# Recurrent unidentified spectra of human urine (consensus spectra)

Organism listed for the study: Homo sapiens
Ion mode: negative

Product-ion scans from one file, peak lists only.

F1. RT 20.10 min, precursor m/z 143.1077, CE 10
143.1076 <100>
143.0506 <4>
143.0352 <1>

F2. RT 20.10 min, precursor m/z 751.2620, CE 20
187.0055 <100>
751.2606 <59>
541.2644 <21>
188.0090 <5>
542.2678 <4>
446.2222 <3>
445.2181 <2>

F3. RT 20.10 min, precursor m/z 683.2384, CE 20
187.0056 <100>
188.0092 <5>

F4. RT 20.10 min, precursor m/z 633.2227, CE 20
187.0057 <100>
188.0093 <6>
365.9853 <4>
96.9586 <3>
189.0015 <2>

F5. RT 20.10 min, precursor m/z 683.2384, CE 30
187.0056 <100>
188.0092 <5>
107.0486 <4>

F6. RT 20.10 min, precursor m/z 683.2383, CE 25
187.0056 <100>
188.0092 <5>
107.0486 <2>

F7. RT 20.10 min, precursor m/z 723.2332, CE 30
187.0056 <100>
188.0091 <5>
107.0486 <3>

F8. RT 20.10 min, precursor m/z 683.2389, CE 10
187.0062 <100>
188.0097 <5>

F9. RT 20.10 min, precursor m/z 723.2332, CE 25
187.0055 <100>
188.0091 <5>

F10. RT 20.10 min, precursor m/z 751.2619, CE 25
187.0054 <100>
541.2644 <18>
751.2607 <13>
188.0090 <5>
542.2678 <3>

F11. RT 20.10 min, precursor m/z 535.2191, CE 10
535.2178 <100>
187.0063 <7>
193.0343 <2>
359.1855 <1>
455.0457 <1>
175.0237 <1>
455.1800 <1>
113.0232 <1>

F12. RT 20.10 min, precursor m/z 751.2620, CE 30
187.0055 <100>
541.2645 <17>
188.0090 <4>
542.2679 <3>
751.2610 <3>

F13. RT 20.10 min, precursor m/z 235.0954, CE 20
235.0954 <100>
209.1160 <19>
191.1075 <3>
207.1004 <3>
101.9408 <2>
145.9307 <2>
155.1077 <2>
191.1442 <2>
189.0898 <1>
167.1076 <1>
216.9224 <1>
57.0344 <1>
166.9242 <1>
59.0136 <1>
217.1234 <1>
191.0712 <1>

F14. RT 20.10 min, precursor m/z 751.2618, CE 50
187.0054 <100>
107.0484 <37>
79.9555 <12>
75.0069 <5>
85.0276 <5>
188.0089 <5>
113.0226 <4>
80.9633 <4>

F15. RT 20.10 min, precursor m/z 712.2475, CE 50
187.0055 <100>
107.0485 <64>
79.9556 <19>
80.9634 <6>
188.0090 <6>
108.0519 <3>

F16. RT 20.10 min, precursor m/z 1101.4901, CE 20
539.2496 <100>
531.2210 <31>
501.2111 <2>

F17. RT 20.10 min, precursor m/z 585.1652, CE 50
187.0057 <100>
107.0488 <64>
79.9559 <19>
345.1337 <18>
96.9584 <7>
317.0330 <6>
80.9637 <5>
346.1362 <5>
188.0093 <5>
108.0521 <3>

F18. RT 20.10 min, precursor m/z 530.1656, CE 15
462.1773 <100>
530.1649 <26>
113.0243 <7>
175.0248 <5>

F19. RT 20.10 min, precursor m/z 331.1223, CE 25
331.1219 <100>
243.1233 <1>

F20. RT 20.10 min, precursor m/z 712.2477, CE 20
187.0056 <100>
188.0092 <5>

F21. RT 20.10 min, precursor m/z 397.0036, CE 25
187.0063 <100>
188.0098 <6>

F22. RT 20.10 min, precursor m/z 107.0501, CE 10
107.0501 <100>

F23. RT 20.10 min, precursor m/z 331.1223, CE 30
331.1218 <100>
330.1016 <1>

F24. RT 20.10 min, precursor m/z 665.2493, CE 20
187.0056 <100>
188.0091 <7>
189.0015 <5>

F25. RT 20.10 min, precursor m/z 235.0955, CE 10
235.0955 <100>
145.9307 <3>
209.1160 <3>
191.1078 <2>
155.1077 <2>
191.1442 <1>
166.9243 <1>
101.9408 <1>

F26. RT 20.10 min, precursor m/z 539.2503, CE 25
539.2492 <100>
187.0060 <56>
193.0342 <7>
377.0838 <7>
113.0232 <5>
188.0094 <3>
522.2339 <3>
175.0236 <3>
350.9834 <2>
379.0893 <2>
380.0822 <2>
189.0017 <2>
329.0327 <1>
378.0871 <1>

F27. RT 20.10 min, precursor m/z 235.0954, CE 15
235.0955 <100>
209.1160 <12>
145.9307 <3>
191.1077 <2>
155.1077 <2>
101.9408 <2>
191.1441 <1>
166.9243 <1>
216.9223 <1>

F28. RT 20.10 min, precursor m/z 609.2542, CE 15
563.2475 <100>
541.2658 <65>
609.2535 <62>
352.0863 <30>
229.1446 <29>
374.0682 <17>
230.1481 <9>
328.2496 <7>
329.2531 <5>
433.1147 <4>
257.0796 <4>
191.1077 <3>
175.0247 <3>
113.0241 <2>

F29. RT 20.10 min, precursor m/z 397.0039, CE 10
397.0034 <100>
187.0066 <58>
188.0102 <3>

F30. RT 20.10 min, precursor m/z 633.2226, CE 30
187.0057 <100>
188.0093 <6>
107.0487 <4>
258.9358 <3>
96.9585 <3>
113.0228 <3>
189.0016 <2>

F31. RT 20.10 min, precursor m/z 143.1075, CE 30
143.1075 <100>
115.0550 <1>

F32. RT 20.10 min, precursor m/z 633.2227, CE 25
187.0057 <100>
188.0093 <6>
96.9586 <2>
107.0488 <2>
113.0230 <2>
189.0016 <2>

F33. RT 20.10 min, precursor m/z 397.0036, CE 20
187.0063 <100>
188.0098 <5>
397.0033 <4>

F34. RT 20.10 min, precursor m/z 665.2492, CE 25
187.0055 <100>
188.0090 <7>
189.0013 <5>
107.0485 <2>

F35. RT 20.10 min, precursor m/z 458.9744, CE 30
187.0061 <100>
299.0595 <37>
379.0164 <28>
270.9588 <16>
333.0109 <10>
378.0871 <8>
188.0096 <6>
113.0234 <5>
300.0630 <4>
107.0491 <4>
380.0198 <3>
377.0836 <2>
283.1909 <2>
242.9638 <2>

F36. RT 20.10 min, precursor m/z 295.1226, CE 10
295.1223 <100>
295.1531 <1>

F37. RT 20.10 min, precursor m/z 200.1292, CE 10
200.1292 <100>
158.1186 <26>

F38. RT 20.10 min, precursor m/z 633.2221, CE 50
187.0057 <100>
107.0487 <58>
79.9558 <19>
96.9586 <13>
188.0094 <6>
80.9637 <5>
178.9004 <4>
258.9359 <4>
108.0520 <4>
120.8981 <4>
113.0227 <3>
85.0277 <3>
189.0013 <3>
150.9055 <3>
71.0121 <2>

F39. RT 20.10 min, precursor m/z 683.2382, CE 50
187.0053 <100>
107.0484 <56>
79.9555 <16>
80.9633 <5>
188.0090 <4>
108.0517 <3>

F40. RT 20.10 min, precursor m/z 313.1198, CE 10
313.1197 <100>
285.1248 <1>
